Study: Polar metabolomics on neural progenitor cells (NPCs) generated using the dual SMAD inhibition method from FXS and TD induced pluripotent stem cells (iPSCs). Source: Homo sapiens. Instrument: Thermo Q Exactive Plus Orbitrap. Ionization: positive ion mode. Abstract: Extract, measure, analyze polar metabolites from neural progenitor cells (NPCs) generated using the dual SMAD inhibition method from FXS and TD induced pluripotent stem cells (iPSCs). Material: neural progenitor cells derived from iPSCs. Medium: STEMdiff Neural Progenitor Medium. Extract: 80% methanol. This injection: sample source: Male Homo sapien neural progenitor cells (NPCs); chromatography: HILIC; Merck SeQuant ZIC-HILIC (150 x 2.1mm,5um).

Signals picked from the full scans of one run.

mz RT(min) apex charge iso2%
360.180 5.36 9.6e4 - -
214.091 5.39 6.0e5 - -
501.183 5.39 5.4e5 - -
479.178 5.39 3.0e5 - -
264.155 5.39 2.2e5 - -
372.196 5.39 1.3e5 - -
117.074 5.39 1.1e5 - -
104.107 5.41 6.1e5 - -
506.203 5.41 3.6e5 - -
201.087 5.41 3.0e5 - -
156.077 5.41 1.8e5 - -
400.175 5.43 2.4e5 - -
75.100 5.43 2.0e5 - -
202.071 5.46 4.4e5 - -
84.056 5.46 2.9e5 - -
227.114 5.46 2.8e5 - -
977.382 5.50 5.6e5 - -
85.029 5.53 6.0e5 - -
954.900 5.53 4.9e5 - -
436.185 5.53 3.2e5 - -
240.007 5.55 5.1e5 - -
70.065 5.55 3.1e5 - -
482.314 5.57 5.3e5 - -
238.210 5.57 3.9e5 - -
953.902 5.60 6.7e5 - -
81.976 5.60 4.3e5 - -
81.975 5.60 2.8e5 - -
286.159 5.62 6.3e5 - -
472.174 5.62 4.0e5 - -
138.066 5.69 3.4e5 - -
239.056 5.71 3.2e5 - -
84.081 5.71 2.9e5 - -
409.212 5.71 2.0e5 - -
81.919 5.71 1.8e5 - -
726.289 5.76 4.0e5 - -
102.055 5.76 3.5e5 - -
149.082 5.76 2.3e5 - -
192.138 5.76 2.2e5 - -
84.056 5.76 1.9e5 - -
172.169 5.76 1.3e5 - -
753.256 5.78 4.0e5 1 -
118.065 5.78 1.8e5 - -
531.124 5.81 3.3e5 - -
488.190 5.81 2.7e5 - -
280.139 5.81 2.5e5 - -
81.920 5.81 2.5e5 - -
269.099 5.81 2.0e5 - -
302.102 5.81 1.7e5 - -
398.232 5.81 1.6e5 - -
95.086 5.81 1.1e5 - -
101.108 5.83 5.5e5 - -
172.060 5.83 2.6e5 - -
710.274 5.83 1.8e5 - -
760.585 5.83 1.7e5 - -
154.097 5.83 1.6e5 - -
460.215 5.83 1.5e5 - -
514.751 5.83 1.2e5 - -
157.134 5.83 9.2e4 - -
268.104 5.83 8.2e4 - -
759.267 5.85 3.4e5 - -
601.334 5.85 1.6e5 - -
239.075 5.85 1.6e5 - -
532.439 5.85 1.1e5 - -
142.061 5.85 9.4e4 - -
158.118 5.85 8.5e4 - -
200.201 5.85 7.0e4 - -
89.060 5.85 6.5e4 - -
137.107 5.85 5.8e4 - -
106.050 5.88 4.8e5 - -
521.170 5.88 3.7e5 - -
190.107 5.88 2.5e5 - -
176.038 5.88 1.8e5 - -
239.148 5.88 1.7e5 - -
166.098 5.88 1.4e5 - -
171.077 5.88 1.4e5 - -
360.180 5.88 1.4e5 - -
362.211 5.88 1.2e5 - -
391.284 5.88 1.1e5 - -
212.164 5.88 1.1e5 - -
101.035 5.88 1.0e5 - -
781.248 5.88 1.0e5 - -
188.093 5.88 8.9e4 - -
201.123 5.88 6.8e4 - -
153.091 5.88 4.8e4 - -
220.118 5.90 1.1e5 - -
213.160 5.90 1.0e5 - -
193.134 5.90 9.5e4 - -
253.129 5.90 6.8e4 - -
115.051 5.90 5.8e4 - -
302.114 5.93 6.3e5 1 -
115.087 5.93 2.1e5 - -
284.073 5.93 9.8e4 - -
240.143 5.93 9.3e4 - -
223.075 5.93 9.3e4 - -
448.290 5.93 9.2e4 - -
211.069 5.93 8.3e4 - -
383.217 5.93 7.6e4 - -
173.165 5.93 6.3e4 - -
154.086 5.93 6.2e4 - -
164.115 5.93 5.6e4 - -
138.055 5.95 2.6e5 - -
128.071 5.95 2.2e5 - -
258.108 5.95 1.9e5 - -
134.071 5.95 1.0e5 - -
354.078 5.95 9.6e4 - -
125.107 5.95 9.4e4 - -
175.090 5.95 9.2e4 - -
88.040 5.95 8.7e4 - -
172.097 5.95 7.7e4 - -
156.102 5.95 7.5e4 - -
161.092 5.95 7.2e4 - -
284.294 5.95 6.9e4 - -
428.275 5.95 6.8e4 - -
151.087 5.95 6.7e4 - -
761.587 5.95 6.0e4 - -
205.082 5.97 4.6e5 - -
192.024 5.97 1.7e5 - -
124.076 5.97 6.9e4 - -
210.196 5.97 4.6e4 - -
106.051 6.00 1.8e5 - -
514.249 6.00 1.7e5 - -
543.151 6.00 1.3e5 - -
202.108 6.00 7.5e4 - -
301.171 6.00 6.3e4 - -
162.103 6.00 4.2e4 - -
204.087 6.02 4.3e5 - -
299.044 6.02 2.1e5 - -
227.064 6.02 2.0e5 - -
455.180 6.02 1.2e5 - -
153.077 6.02 9.1e4 - -
161.082 6.02 8.8e4 - -
133.097 6.02 8.0e4 - -
509.160 6.02 6.7e4 - -
159.100 6.02 6.0e4 - -
95.024 6.02 5.6e4 - -
165.091 6.02 5.1e4 - -
197.129 6.02 5.1e4 - -
399.236 6.02 4.7e4 - -
282.048 6.04 3.9e5 - -
222.097 6.04 1.5e5 - -
188.055 6.04 1.3e5 - -
113.048 6.04 1.2e5 - -
121.076 6.04 1.1e5 - -
156.138 6.04 1.0e5 - -
194.103 6.04 8.9e4 - -
76.076 6.04 7.7e4 - -
192.102 6.04 3.9e4 - -
186.076 6.07 1.9e5 - -
96.045 6.07 1.1e5 - -
168.066 6.07 9.8e4 - -
155.118 6.07 8.8e4 - -
170.117 6.07 8.1e4 - -
288.056 6.07 6.7e4 - -
155.107 6.07 4.8e4 - -
379.238 6.09 4.5e5 1 -
157.061 6.09 3.2e5 - -
407.269 6.09 2.5e5 - -
169.134 6.09 2.0e5 - -
180.102 6.09 9.2e4 - -
135.092 6.09 8.8e4 - -
279.093 6.09 7.9e4 - -
149.096 6.09 7.7e4 - -
348.066 6.09 7.7e4 - -
128.144 6.09 7.0e4 - -
147.055 6.09 6.1e4 - -
176.143 6.09 5.9e4 - -
228.124 6.09 4.5e4 - -
119.086 6.11 3.1e5 - -
205.118 6.11 1.1e5 - -
318.079 6.11 7.0e4 - -
105.045 6.14 6.7e4 - -
216.030 6.14 5.7e4 - -
234.097 6.14 5.2e4 - -
323.062 6.16 1.1e5 - -
154.990 6.16 6.1e4 - -
267.059 6.19 9.8e4 - -
170.081 6.19 6.9e4 - -
190.050 6.19 6.8e4 - -
317.046 6.19 5.2e4 - -
168.123 6.19 4.9e4 - -
146.980 6.21 1.4e5 - -
122.007 6.21 8.8e4 - -
531.408 6.21 5.5e4 - -
322.910 6.21 5.4e4 - -
341.182 6.21 4.6e4 - -
302.123 6.21 4.4e4 - -
285.094 6.21 4.3e4 - -
174.039 6.23 1.9e5 - -
141.051 6.23 1.5e5 - -
144.927 6.23 1.4e5 - -
150.077 6.23 1.1e5 - -
301.068 6.23 8.6e4 - -
308.091 6.23 8.5e4 - -
120.973 6.23 7.0e4 - -
230.175 6.23 5.6e4 - -
190.013 6.23 5.3e4 - -
278.211 6.23 5.3e4 - -
113.060 6.23 5.0e4 - -
200.237 6.23 4.6e4 - -
114.128 6.23 4.0e4 - -
